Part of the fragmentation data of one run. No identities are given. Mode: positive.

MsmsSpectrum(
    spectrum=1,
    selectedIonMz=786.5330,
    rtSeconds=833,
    data=[(117.0953,1),(489.3291,1),(515.8687,1),(517.3536,1),(606.2814,3),(629.3591,1),(641.6165,1),(652.6953,1),(701.4271,1),(736.2288,1),(742.5942,1),(778.2100,1),(786.5381,100)]
)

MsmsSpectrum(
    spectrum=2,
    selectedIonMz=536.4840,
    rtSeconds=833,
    data=[(95.0873,4),(139.1206,3),(158.9646,3),(182.1583,3),(235.1692,4),(252.2734,38),(264.2703,100),(279.2821,4),(282.2809,20),(283.2876,6),(299.3173,4),(301.0857,6),(329.0922,3),(409.7978,5),(414.8074,4),(518.5007,7)]
)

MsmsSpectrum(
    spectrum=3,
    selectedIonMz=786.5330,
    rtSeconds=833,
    data=[(101.0564,1),(101.0633,2),(109.0995,1),(127.1500,1),(164.9032,1),(186.1189,3),(271.1994,2),(275.1827,2),(419.3692,2),(423.0415,1),(443.3005,2),(470.3420,1),(601.5403,1),(646.5174,3),(686.5047,1),(702.5451,2),(723.1609,2),(723.5261,1),(745.4748,2),(747.4393,1),(769.4908,1),(786.5328,100)]
)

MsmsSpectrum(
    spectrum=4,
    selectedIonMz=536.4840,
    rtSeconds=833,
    data=[(100.1153,4),(135.1193,5),(171.1518,8),(211.1464,12),(236.2429,3),(250.2513,3),(250.2629,9),(252.2649,15),(252.2717,7),(264.2692,100),(265.2557,7),(268.2706,9),(310.3167,4),(327.0789,3),(332.2105,6),(418.4084,6),(435.2265,4),(479.3212,4),(496.4207,3),(497.0269,4),(507.4872,4),(508.2837,4)]
)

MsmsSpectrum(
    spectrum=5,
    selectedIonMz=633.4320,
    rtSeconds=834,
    data=[(97.0630,29),(109.1074,62),(169.1239,31),(173.1575,38),(198.1369,31),(208.1034,37),(233.1712,26),(233.1881,46),(251.1869,29),(255.2046,26),(256.2153,37),(321.2013,32),(331.8919,31),(380.2327,35),(390.2498,28),(402.2745,100),(431.2828,54),(447.2902,38),(525.1703,46),(529.0601,54),(592.1313,31),(615.5804,29)]
)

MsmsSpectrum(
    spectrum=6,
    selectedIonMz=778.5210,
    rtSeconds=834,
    data=[(100.1125,4),(184.1548,2),(210.1479,2),(224.1661,4),(282.1660,3),(297.0878,2),(327.2806,2),(415.1604,2),(429.2882,3),(431.3039,2),(499.4108,2),(522.4180,2),(536.4376,4),(549.3126,7),(605.3816,3),(612.3652,2),(623.4069,3),(629.0154,2),(661.4542,3),(679.4403,3),(680.4444,3),(778.5236,100)]
)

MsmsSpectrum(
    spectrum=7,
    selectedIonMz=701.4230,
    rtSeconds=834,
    data=[(89.0592,2),(309.1908,4),(366.2857,2),(424.3658,3),(444.3170,2),(628.5229,2),(670.5523,2),(678.7705,3),(683.6193,2),(688.1190,2),(701.4293,100)]
)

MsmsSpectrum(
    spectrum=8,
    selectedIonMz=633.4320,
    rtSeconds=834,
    data=[(59.0510,42),(137.1369,50),(141.1260,40),(169.1038,50),(213.9174,98),(252.2683,44),(260.1558,46),(303.1274,100),(311.2874,42),(321.1374,48),(342.2159,65),(384.1784,48),(391.3228,44),(403.3228,56),(433.0753,40),(435.2258,52),(469.3531,40),(541.5757,48),(584.2945,44),(593.4064,62)]
)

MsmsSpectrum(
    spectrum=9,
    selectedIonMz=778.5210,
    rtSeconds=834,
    data=[(100.1130,74),(101.0757,26),(115.9636,40),(224.1653,21),(233.1743,21),(312.2694,23),(421.1474,23),(469.7611,21),(483.1857,21),(508.3922,26),(520.5798,56),(522.4216,100),(551.5189,22),(568.3130,27),(579.3945,22),(661.4508,23),(679.4363,60),(679.4675,82),(680.4518,27),(681.4461,20),(736.5054,20),(764.6146,24)]
)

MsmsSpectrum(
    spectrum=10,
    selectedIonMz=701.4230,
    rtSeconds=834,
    data=[(89.0579,4),(175.1344,7),(255.1523,3),(273.1745,4),(327.1965,4),(360.2717,4),(466.1303,3),(503.3050,6),(506.3554,8),(572.4835,4),(603.5385,5),(656.5345,4),(683.5144,4),(701.4286,100)]
)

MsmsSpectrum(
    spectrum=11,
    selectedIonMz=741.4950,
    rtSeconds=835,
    data=[(81.0711,6),(160.1500,4),(161.1147,7),(175.1391,7),(176.1340,4),(207.0339,7),(292.2354,4),(343.1288,4),(392.9430,4),(442.4089,4),(467.2929,5),(581.4741,4),(633.3802,4),(677.4551,6),(697.5978,7),(698.5195,4),(701.4030,7),(701.4253,19),(701.6111,9),(715.4738,9),(741.5048,100)]
)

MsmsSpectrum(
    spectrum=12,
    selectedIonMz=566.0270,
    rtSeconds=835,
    data=[(109.0970,41),(165.0898,45),(203.1686,51),(219.2191,37),(233.1368,39),(259.0977,100),(271.2166,47),(310.3143,53),(311.3054,57),(328.2913,41),(384.2989,39),(442.7642,39),(538.3013,41),(549.0226,37),(564.2405,37)]
)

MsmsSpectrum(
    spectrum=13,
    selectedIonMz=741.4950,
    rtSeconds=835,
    data=[(101.0966,47),(108.0915,100),(133.0798,37),(134.1042,39),(141.0855,41),(214.1335,35),(230.1661,37),(252.1979,35),(256.9115,35),(261.1489,39),(278.1988,78),(281.0267,35),(283.0379,35),(390.3103,53),(431.3604,39),(455.3359,41),(458.3087,47),(496.3206,41),(515.3935,37),(593.5212,37),(698.4639,65),(701.4293,82)]
)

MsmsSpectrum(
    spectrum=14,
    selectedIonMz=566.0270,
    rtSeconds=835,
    data=[(93.0753,54),(163.1440,49),(226.1835,49),(268.2699,47),(275.0978,47),(298.3428,56),(341.2604,44),(468.3859,42),(477.4090,100),(505.3401,65),(507.4755,54),(548.3230,42),(548.4298,63)]
)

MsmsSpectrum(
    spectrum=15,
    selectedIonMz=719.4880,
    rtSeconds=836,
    data=[(117.0891,6),(157.1032,8),(195.0097,7),(266.1236,5),(323.1687,25),(334.3152,5),(350.3509,8),(422.2892,11),(431.2636,6),(549.8472,9),(611.3448,5),(613.3720,7),(624.0164,5),(638.9589,6),(679.4592,6),(683.5342,7),(692.7821,6),(698.1145,5),(703.3030,7),(719.4869,100)]
)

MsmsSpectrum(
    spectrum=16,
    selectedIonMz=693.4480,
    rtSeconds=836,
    data=[(115.1144,6),(117.0871,7),(151.1099,7),(273.1866,10),(307.2090,6),(311.2959,14),(326.2076,7),(333.1255,9),(445.4160,6),(567.3714,5),(593.3406,26),(612.9628,8),(620.4963,6),(622.4077,6),(631.5537,6),(637.3105,10),(649.3885,14),(649.4176,9),(650.3920,7),(693.4542,100)]
)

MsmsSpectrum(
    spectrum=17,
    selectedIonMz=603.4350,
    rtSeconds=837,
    data=[(133.0877,12),(175.1357,12),(209.1924,16),(253.1875,21),(255.1807,14),(284.2586,18),(321.2291,12),(321.2509,17),(329.2927,14),(345.2140,17),(385.0178,13),(420.4181,13),(529.4409,42),(593.1401,13),(603.4330,100)]
)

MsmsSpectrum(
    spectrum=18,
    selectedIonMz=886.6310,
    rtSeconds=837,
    data=[(59.0526,23),(157.1273,26),(197.1111,22),(208.1314,26),(215.1402,73),(225.1948,22),(249.0320,25),(389.2534,30),(595.9464,23),(604.3871,22),(634.7403,22),(643.6011,100),(666.4362,22),(692.4728,23),(718.4862,25),(734.9151,32),(772.6168,26),(783.8433,28),(820.6340,28),(878.1061,25),(878.6222,37)]
)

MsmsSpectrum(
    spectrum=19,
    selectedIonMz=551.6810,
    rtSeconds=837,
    data=[(133.0921,44),(135.1142,40),(151.1489,47),(256.2282,60),(269.2031,51),(281.2899,58),(299.3573,40),(402.2503,47),(421.6584,40),(425.3354,42),(448.7952,100),(492.4459,49),(496.2566,40),(496.2797,42),(515.4426,53),(517.4037,40),(541.3981,40)]
)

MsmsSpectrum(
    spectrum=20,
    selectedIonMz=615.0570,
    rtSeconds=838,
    data=[(133.0829,22),(243.9432,28),(295.2440,22),(372.2300,31),(401.1139,100),(415.2564,58),(417.2587,22),(545.8631,22),(581.4337,30)]
)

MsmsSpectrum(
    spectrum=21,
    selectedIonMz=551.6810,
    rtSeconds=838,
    data=[(87.0421,44),(131.0704,58),(165.0372,44),(168.1108,53),(211.2147,93),(220.1370,63),(227.1978,60),(299.2364,79),(349.1751,100),(357.4341,42),(455.4056,42),(473.2352,49),(484.3551,51),(490.0322,53),(496.2656,63),(508.4698,42),(523.7634,53)]
)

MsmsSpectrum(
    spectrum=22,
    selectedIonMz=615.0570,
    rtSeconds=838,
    data=[(127.0745,60),(133.0789,49),(133.0883,29),(134.1014,40),(136.1133,26),(258.1115,41),(298.2799,26),(304.2062,29),(330.2996,26),(359.2570,100),(372.0693,32),(503.1974,53),(531.2833,28),(570.3383,35)]
)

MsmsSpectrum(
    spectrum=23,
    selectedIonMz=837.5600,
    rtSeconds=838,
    data=[(252.1944,4),(270.2104,8),(301.7006,3),(303.1256,4),(369.1981,3),(490.4232,4),(494.3958,3),(511.3698,8),(513.9563,3),(550.4370,3),(564.4654,4),(599.4811,3),(689.2087,3),(739.4859,9),(742.4939,4),(752.5261,4),(792.6598,3),(793.6633,7),(803.5304,3),(827.5775,3),(837.5612,100)]
)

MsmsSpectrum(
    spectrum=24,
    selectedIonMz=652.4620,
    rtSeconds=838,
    data=[(148.1156,63),(173.1243,51),(186.1383,100),(233.1749,49),(252.1859,51),(327.3379,46),(373.2875,44),(387.2216,66),(447.3035,44),(466.9272,46),(484.2999,44),(561.3542,44),(569.9183,44),(590.5468,49),(624.3714,49),(635.5502,56),(640.9078,59)]
)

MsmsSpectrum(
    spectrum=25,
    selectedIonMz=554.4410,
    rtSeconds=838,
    data=[(72.0821,37),(87.0459,32),(89.0560,29),(117.0908,29),(173.0677,29),(177.0951,28),(211.2343,29),(247.0674,43),(295.1825,100),(341.2229,40),(399.1976,28),(427.3522,28),(447.2790,42),(497.2233,31),(524.8485,28)]
)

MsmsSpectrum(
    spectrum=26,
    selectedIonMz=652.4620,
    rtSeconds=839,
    data=[(113.0614,97),(147.0677,59),(173.1579,59),(225.1063,100),(239.1569,71),(324.3083,53),(328.2268,56),(368.2552,71),(396.2770,82),(430.0788,56),(553.4517,71),(568.4310,59),(571.2272,71),(606.2497,56),(607.4705,65),(608.5699,100),(615.9162,53),(616.5188,56)]
)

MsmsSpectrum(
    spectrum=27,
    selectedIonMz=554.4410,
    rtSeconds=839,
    data=[(98.1056,95),(109.0708,78),(117.9610,100),(211.1445,34),(245.0433,38),(283.1792,50),(295.1690,40),(300.2126,76),(343.3197,33),(379.2496,36),(457.7606,31),(509.1160,31),(509.3497,33),(513.4432,50)]
)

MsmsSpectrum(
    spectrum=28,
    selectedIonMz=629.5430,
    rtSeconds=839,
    data=[(81.0281,40),(113.0946,55),(131.0683,64),(168.1421,53),(175.1275,55),(186.0856,53),(217.0833,47),(223.0701,40),(226.0594,43),(245.1747,100),(328.2024,62),(335.2175,40),(371.2227,55),(390.2576,43),(501.3535,53),(548.9622,43),(566.4732,47),(573.7077,43),(579.4809,45),(589.2995,43),(591.3879,55),(604.4146,43)]
)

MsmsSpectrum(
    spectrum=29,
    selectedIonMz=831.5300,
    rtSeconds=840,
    data=[(295.1107,23),(315.8623,32),(355.0811,19),(358.9288,19),(359.2491,27),(420.3313,25),(421.2733,22),(429.1043,46),(441.3071,47),(504.1186,100),(517.3262,51),(612.6780,32),(619.4054,25),(661.5744,23),(673.7108,65),(699.6202,22),(742.4674,23),(748.3970,21),(765.5190,40),(770.5552,23),(790.0290,33)]
)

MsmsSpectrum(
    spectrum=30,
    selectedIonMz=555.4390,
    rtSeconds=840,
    data=[(127.1119,30),(133.0767,22),(133.0822,32),(133.0910,100),(184.1032,32),(216.0468,46),(217.1219,22),(271.2671,22),(279.0763,26),(281.1182,37),(370.9345,25),(371.2469,30),(379.1788,25),(430.3930,29),(509.3489,34)]
)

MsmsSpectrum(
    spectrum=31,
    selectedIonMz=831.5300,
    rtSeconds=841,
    data=[(281.0555,6),(355.0626,17),(355.0749,12),(367.2731,6),(412.3768,6),(435.3078,6),(450.2253,5),(471.3190,5),(565.3505,7),(682.7889,6),(735.5396,5),(750.8483,5),(829.5649,5),(831.5341,100)]
)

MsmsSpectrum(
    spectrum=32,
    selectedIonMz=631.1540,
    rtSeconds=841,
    data=[(83.0912,100),(115.0754,64),(264.2723,61),(299.0837,61),(329.1975,58),(371.2423,69),(417.7798,50),(505.3252,50),(614.5902,53),(621.4193,50),(628.4417,58)]
)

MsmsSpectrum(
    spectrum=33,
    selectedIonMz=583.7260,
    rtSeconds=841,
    data=[(133.0811,30),(133.0910,100),(175.0285,32),(175.1336,23),(175.1450,25),(177.1124,29),(193.1969,28),(221.1394,28),(247.1606,20),(305.2923,21),(322.7013,21),(371.2186,81),(371.2542,20),(372.2236,18),(380.7523,30),(395.2170,41),(447.2776,18),(457.3560,24),(555.3304,18)]
)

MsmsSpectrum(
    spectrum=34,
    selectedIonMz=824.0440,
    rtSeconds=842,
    data=[(101.0582,3),(115.0767,4),(117.9648,4),(141.1284,3),(145.1010,5),(146.0047,3),(159.1002,3),(233.1847,6),(278.7989,4),(290.2086,5),(313.2032,4),(411.1756,4),(459.4709,3),(501.3627,4),(522.3914,4),(523.4666,3),(551.5026,3),(562.3605,4),(703.1384,3),(778.6594,3),(795.8236,4),(824.0481,100)]
)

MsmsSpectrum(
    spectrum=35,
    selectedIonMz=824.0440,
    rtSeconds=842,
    data=[(73.0652,5),(175.1318,5),(175.1393,5),(309.2038,4),(321.1898,4),(333.7634,6),(371.1729,4),(434.0244,5),(458.3475,4),(465.3741,4),(490.4443,4),(531.4998,6),(539.4131,8),(565.5085,9),(590.3538,4),(640.9282,5),(653.2310,4),(724.5548,7),(783.4782,6),(805.6546,5),(822.2222,6),(824.0496,100)]
)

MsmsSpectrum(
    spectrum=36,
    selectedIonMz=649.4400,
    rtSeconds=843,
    data=[(117.0846,4),(117.9639,3),(173.1196,4),(186.1253,3),(227.2000,10),(265.2202,5),(269.2480,8),(318.2475,3),(335.1736,11),(349.2112,4),(349.2908,4),(390.4140,4),(430.2812,6),(457.4254,4),(459.2968,4),(463.3568,4),(497.3414,6),(563.3779,4),(597.7500,3),(613.3798,5),(621.4211,3),(649.4357,100)]
)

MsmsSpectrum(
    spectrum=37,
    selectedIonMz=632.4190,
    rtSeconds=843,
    data=[(81.0281,28),(133.0829,26),(183.0965,41),(186.1271,26),(223.1426,67),(244.1795,100),(255.1529,35),(366.7269,30),(390.2537,30),(409.7604,29),(419.8530,41),(437.2804,29),(460.3144,83),(466.9540,42),(503.3289,41),(543.4833,32),(550.9724,51),(555.2724,26),(565.3477,28),(591.4520,35),(615.5509,52)]
)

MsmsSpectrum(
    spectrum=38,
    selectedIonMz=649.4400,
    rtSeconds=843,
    data=[(117.0892,8),(133.0845,5),(194.1198,7),(223.0201,4),(229.1047,4),(255.2069,5),(307.2545,5),(317.2770,6),(367.2816,5),(421.2554,15),(447.2888,14),(449.3069,10),(459.2302,7),(495.4411,6),(495.4549,4),(511.4162,4),(561.3633,5),(565.3660,4),(566.9662,4),(595.3569,4),(604.2234,5),(649.4357,100)]
)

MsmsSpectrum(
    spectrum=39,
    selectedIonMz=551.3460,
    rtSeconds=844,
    data=[(93.0774,47),(147.0731,25),(163.0600,14),(251.0572,10),(274.2361,9),(281.0657,11),(288.1515,26),(299.3004,13),(312.0648,12),(327.2676,36),(354.0717,25),(439.3113,9),(495.2771,11),(543.5035,10),(551.3538,100)]
)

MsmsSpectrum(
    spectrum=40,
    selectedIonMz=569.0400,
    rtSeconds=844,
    data=[(89.0608,38),(175.1302,26),(177.1060,24),(213.1606,24),(265.1642,24),(272.1825,70),(273.1991,26),(282.2043,76),(294.2586,27),(371.2312,100),(385.1476,27),(417.4951,27),(438.3054,24),(438.7750,31),(441.4008,54),(487.3359,51),(534.5190,26),(545.8779,41),(552.5355,41)]
)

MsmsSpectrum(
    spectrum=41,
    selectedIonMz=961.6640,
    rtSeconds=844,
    data=[(124.0952,100),(207.0407,37),(281.1869,24),(568.4905,34),(659.4298,24),(717.4718,46),(772.4016,27),(788.4971,27),(816.0716,27),(875.7234,27),(899.6433,39)]
)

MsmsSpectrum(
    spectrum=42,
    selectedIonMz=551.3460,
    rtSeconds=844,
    data=[(121.1015,46),(219.0158,64),(221.1480,100),(284.2946,46),(405.1829,49),(419.1862,46),(459.4139,46),(503.1130,62),(510.4403,51),(520.4424,46),(540.8424,77)]
)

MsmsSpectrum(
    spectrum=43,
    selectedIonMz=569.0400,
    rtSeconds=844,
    data=[(89.0597,100),(130.8617,51),(133.0929,56),(137.1014,47),(141.0757,49),(273.1395,58),(283.1776,47),(311.3086,47),(313.2001,60),(313.2115,72),(335.1913,53),(354.1821,70),(371.2174,95),(371.2309,98),(382.1391,47),(403.7723,70),(409.2581,70),(436.3557,49),(499.3129,84),(529.3169,81),(552.5359,49),(555.3674,60)]
)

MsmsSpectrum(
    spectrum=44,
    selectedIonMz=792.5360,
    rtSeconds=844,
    data=[(117.9599,7),(252.2083,10),(297.0809,6),(409.2825,6),(490.4034,6),(493.3895,6),(514.4271,6),(521.3275,11),(523.4691,13),(536.4400,19),(560.3719,6),(563.3629,11),(566.3896,7),(583.4741,9),(621.4232,13),(653.4172,6),(705.7496,10),(707.5818,12),(730.5392,6),(741.5696,22),(765.5098,12),(792.5391,100)]
)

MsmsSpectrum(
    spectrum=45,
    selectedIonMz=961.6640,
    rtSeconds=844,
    data=[(217.0787,4),(467.3193,11),(846.6210,5),(848.1116,5),(880.8683,4),(902.3950,4),(953.1411,5),(961.6661,100)]
)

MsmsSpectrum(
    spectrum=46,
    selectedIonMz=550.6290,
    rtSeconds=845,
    data=[(71.0838,3),(122.9456,6),(184.2061,2),(203.1798,3),(256.1925,4),(281.0455,3),(453.3907,2),(467.2884,2),(477.4728,3),(490.7806,3),(491.2601,3),(507.3971,2),(539.7769,4),(550.6294,100)]
)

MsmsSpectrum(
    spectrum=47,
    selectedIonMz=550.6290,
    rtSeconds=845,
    data=[(73.0613,2),(74.0997,2),(127.9996,2),(222.1182,5),(239.2462,3),(278.2440,2),(279.1506,6),(299.3408,2),(327.9774,3),(366.7368,3),(389.1530,9),(458.2745,2),(459.1379,2),(509.4146,2),(533.5386,2),(550.6298,100)]
)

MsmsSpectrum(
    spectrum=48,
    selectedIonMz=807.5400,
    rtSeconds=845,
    data=[(194.1227,3),(223.0686,4),(263.2393,3),(282.1501,3),(346.2335,2),(441.3878,2),(454.3542,3),(467.4417,2),(524.2258,3),(544.0040,4),(596.3691,2),(634.4243,2),(652.2648,2),(727.5380,3),(745.1220,3),(745.4806,2),(768.1655,2),(789.6174,3),(790.6250,7),(792.7791,3),(800.4683,2),(807.5414,100)]
)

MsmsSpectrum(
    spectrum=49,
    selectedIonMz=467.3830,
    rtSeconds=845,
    data=[(89.0634,100),(121.0790,43),(127.1246,47),(205.1892,37),(299.1852,88),(407.2507,65)]
)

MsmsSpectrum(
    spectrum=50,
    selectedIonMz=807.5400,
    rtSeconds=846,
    data=[(222.7831,3),(225.0896,2),(231.1469,2),(240.0666,2),(329.1898,3),(398.2853,2),(488.8146,2),(621.4156,2),(630.9839,4),(723.5918,2),(745.3959,2),(759.6759,2),(805.9398,2),(807.5452,100)]
)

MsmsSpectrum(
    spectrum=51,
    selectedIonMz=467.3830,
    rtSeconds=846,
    data=[(82.9467,50),(109.1078,94),(115.0819,81),(118.0688,83),(131.0741,58),(133.0869,53),(173.0467,92),(183.1339,53),(236.1198,94),(236.1785,100),(369.2610,50),(385.1968,69),(386.1898,72)]
)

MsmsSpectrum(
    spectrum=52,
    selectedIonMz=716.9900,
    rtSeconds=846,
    data=[(123.0490,44),(157.1290,69),(206.1342,41),(295.1539,54),(327.2136,48),(402.9957,46),(433.9870,35),(504.3310,74),(513.8929,39),(546.4109,72),(570.5717,37),(598.1512,48),(602.5626,35),(617.3318,37),(617.5507,46),(643.4428,41),(657.6035,37),(660.3764,100),(671.2625,37),(678.9506,35),(695.4331,44),(703.3789,33)]
)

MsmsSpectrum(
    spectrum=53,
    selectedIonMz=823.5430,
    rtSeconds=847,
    data=[(196.1359,14),(210.1539,37),(349.2660,11),(363.3276,11),(407.3107,14),(522.4102,11),(527.3561,12),(536.4142,10),(605.4487,15),(696.9501,11),(763.1992,13),(778.6719,12),(808.9207,10),(823.5325,100)]
)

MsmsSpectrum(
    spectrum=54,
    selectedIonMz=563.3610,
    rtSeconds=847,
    data=[(85.1003,56),(210.1407,82),(274.2682,59),(330.1707,53),(343.2344,59),(348.2480,59),(351.2335,53),(353.1137,62),(441.8006,100),(467.3091,62),(488.5764,62),(525.8538,82)]
)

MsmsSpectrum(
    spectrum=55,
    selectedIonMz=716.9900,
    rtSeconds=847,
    data=[(97.0614,40),(116.0736,69),(117.0869,54),(166.0900,96),(188.1351,100),(237.0811,46),(261.1945,83),(308.3277,38),(343.1568,40),(508.3863,42),(550.4882,52),(587.3230,42),(601.7296,46),(637.5374,38),(653.5480,38),(663.5055,42),(663.9349,38),(670.4460,54)]
)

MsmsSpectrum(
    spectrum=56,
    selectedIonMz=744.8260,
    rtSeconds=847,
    data=[(157.1145,16),(175.1366,14),(190.1241,15),(212.1541,18),(218.1075,100),(276.1354,34),(428.2985,15),(467.3790,17),(493.6743,14),(504.2756,16),(550.9724,15),(573.0029,19),(597.4808,15),(699.4666,19),(700.1883,15)]
)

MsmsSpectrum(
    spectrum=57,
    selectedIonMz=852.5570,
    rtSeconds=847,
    data=[(117.0930,94),(175.1293,91),(194.1298,97),(223.0931,91),(291.7202,61),(307.2669,82),(309.2265,55),(312.2585,55),(387.3209,64),(456.8295,73),(480.3890,67),(491.3813,64),(543.2889,97),(559.4401,91),(575.5246,64),(605.5251,85),(673.4867,70),(689.7194,58),(706.9185,91),(767.9756,70),(791.4949,85),(840.5797,100)]
)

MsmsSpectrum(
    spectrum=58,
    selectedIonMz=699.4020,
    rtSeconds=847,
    data=[(99.0764,35),(181.0596,29),(275.1955,100),(384.1560,40),(426.3484,49),(429.3111,33),(431.1422,59),(451.3721,32),(595.3437,29),(620.4023,32),(641.9291,29),(672.4330,32)]
)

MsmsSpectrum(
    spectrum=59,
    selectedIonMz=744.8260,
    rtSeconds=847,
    data=[(115.0731,37),(116.1275,47),(151.1426,45),(173.1189,32),(194.9912,29),(195.0018,72),(215.1807,31),(231.1915,31),(295.1797,31),(305.0629,39),(405.1250,32),(415.0369,34),(464.4344,32),(474.3353,37),(475.4454,34),(561.3657,100),(584.4001,31),(665.5350,37),(683.3130,42),(683.4307,31),(704.4074,45),(718.7776,35)]
)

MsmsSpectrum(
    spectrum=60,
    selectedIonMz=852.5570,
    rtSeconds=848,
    data=[(117.0932,100),(173.1562,79),(195.0921,46),(208.1472,79),(223.1500,51),(342.0232,46),(381.3152,46),(418.9594,51),(465.3473,46),(482.3720,51),(491.3203,79),(505.3252,46),(543.3960,62),(560.0530,92),(563.3586,64),(634.5192,59),(644.4907,49),(778.6367,62),(789.6685,49),(797.4689,90),(798.8992,90),(807.6822,64)]
)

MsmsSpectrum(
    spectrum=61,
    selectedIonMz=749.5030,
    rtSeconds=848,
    data=[(71.0790,6),(74.0962,7),(175.1295,8),(183.0606,7),(283.2320,10),(297.1215,7),(313.1853,7),(389.2664,9),(391.2581,7),(400.2382,9),(494.3542,8),(578.3663,10),(613.3903,6),(634.4176,6),(664.9384,8),(682.5485,6),(687.4442,6),(694.3895,9),(709.5555,7),(737.4886,8),(744.9954,6),(749.5095,100)]
)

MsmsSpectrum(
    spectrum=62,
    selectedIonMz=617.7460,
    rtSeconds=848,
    data=[(99.0901,100),(157.1256,51),(163.1539,43),(221.1597,44),(229.1468,43),(249.2217,29),(288.1939,44),(288.2072,31),(293.1870,29),(352.2363,29),(419.2834,62),(428.3932,26),(453.3025,43),(478.3660,26),(577.2917,32),(600.5068,26)]
)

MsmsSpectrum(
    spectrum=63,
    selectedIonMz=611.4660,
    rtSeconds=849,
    data=[(209.1569,22),(281.8424,23),(329.1939,100),(337.0399,55),(343.2134,23),(344.2757,23),(491.1608,32),(543.2841,24),(571.3250,24),(594.3888,23)]
)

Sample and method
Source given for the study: cover crops
Preparation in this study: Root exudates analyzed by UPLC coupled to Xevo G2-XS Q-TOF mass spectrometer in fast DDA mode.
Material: root exudate
Project: CoverCrop RootExudates LCMS/MS DDA
